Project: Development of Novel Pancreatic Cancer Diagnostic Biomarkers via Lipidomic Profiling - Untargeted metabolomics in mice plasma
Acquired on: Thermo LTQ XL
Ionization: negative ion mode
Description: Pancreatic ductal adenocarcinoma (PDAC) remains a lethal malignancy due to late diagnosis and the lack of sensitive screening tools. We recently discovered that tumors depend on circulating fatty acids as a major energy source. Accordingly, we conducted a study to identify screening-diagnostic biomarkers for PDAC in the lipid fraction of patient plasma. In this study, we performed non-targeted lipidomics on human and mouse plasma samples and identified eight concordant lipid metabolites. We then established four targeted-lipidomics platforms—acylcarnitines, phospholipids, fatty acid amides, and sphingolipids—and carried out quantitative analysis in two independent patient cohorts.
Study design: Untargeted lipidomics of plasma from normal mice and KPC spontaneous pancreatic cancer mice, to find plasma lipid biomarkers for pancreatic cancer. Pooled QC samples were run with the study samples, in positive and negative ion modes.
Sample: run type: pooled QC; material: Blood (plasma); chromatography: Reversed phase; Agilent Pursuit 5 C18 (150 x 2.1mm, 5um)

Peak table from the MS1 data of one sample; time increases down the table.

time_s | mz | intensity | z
935 | 146.0 | 2.6e4 | -
935 | 229.1 | 2.5e4 | -
942 | 452.9 | 3.0e4 | -
942 | 299.3 | 2.5e4 | -
967 | 229.1 | 1.9e4 | -
980 | 138.0 | 1.9e4 | -
980 | 187.1 | 1.7e4 | -
981 | 271.2 | 1.8e4 | -
992 | 138.0 | 2.0e4 | -
998 | 229.1 | 2.0e4 | -
1006 | 115.3 | 2.6e4 | -
1014 | 127.0 | 2.6e4 | -
1020 | 157.0 | 5.1e4 | -
1020 | 173.1 | 3.0e4 | -
1023 | 170.9 | 1.9e4 | -
1030 | 139.0 | 1.5e5 | -
1030 | 187.0 | 3.0e4 | -
1031 | 97.0 | 5.1e4 | -
1031 | 105.0 | 3.3e4 | -
1037 | 240.9 | 2.9e4 | -
1042 | 219.0 | 3.2e4 | -
1045 | 229.0 | 3.3e4 | -
1053 | 130.0 | 5.0e4 | -
1055 | 113.0 | 2.2e6 | -
1055 | 249.0 | 1.6e6 | -
1055 | 316.9 | 1.1e6 | 1
1055 | 181.0 | 7.4e5 | -
1055 | 155.0 | 4.7e5 | -
1055 | 384.9 | 4.4e5 | -
1055 | 452.9 | 1.9e5 | -
1055 | 129.0 | 1.8e5 | -
1055 | 141.0 | 6.6e4 | -
1055 | 111.0 | 6.6e4 | -
1056 | 127.0 | 5.8e4 | -
1060 | 306.9 | 1.2e5 | -
1060 | 238.9 | 1.2e5 | -
1060 | 159.0 | 1.1e5 | -
1060 | 130.0 | 7.6e4 | -
1062 | 310.9 | 1.7e5 | -
1062 | 378.9 | 1.2e5 | -
1063 | 242.9 | 4.0e5 | -
1067 | 175.0 | 1.4e6 | -
1067 | 159.0 | 5.4e5 | -
1067 | 304.9 | 4.2e5 | -
1067 | 161.0 | 3.0e5 | -
1067 | 189.0 | 2.6e5 | -
1067 | 227.0 | 1.7e5 | -
1068 | 288.9 | 3.4e5 | -
1068 | 262.9 | 1.5e5 | -
1068 | 164.9 | 1.3e5 | -
1068 | 173.0 | 1.1e5 | -
1068 | 145.0 | 9.6e4 | -
1068 | 278.9 | 6.9e4 | -
1068 | 131.0 | 6.8e4 | -
1068 | 139.0 | 6.5e4 | -
1068 | 147.0 | 6.4e4 | -
1076 | 130.0 | 3.5e4 | -
1117 | 254.9 | 3.3e4 | -
1118 | 229.0 | 2.3e4 | -
1161 | 254.9 | 2.9e4 | -
1171 | 219.0 | 2.7e4 | -
1182 | 254.9 | 2.8e4 | -
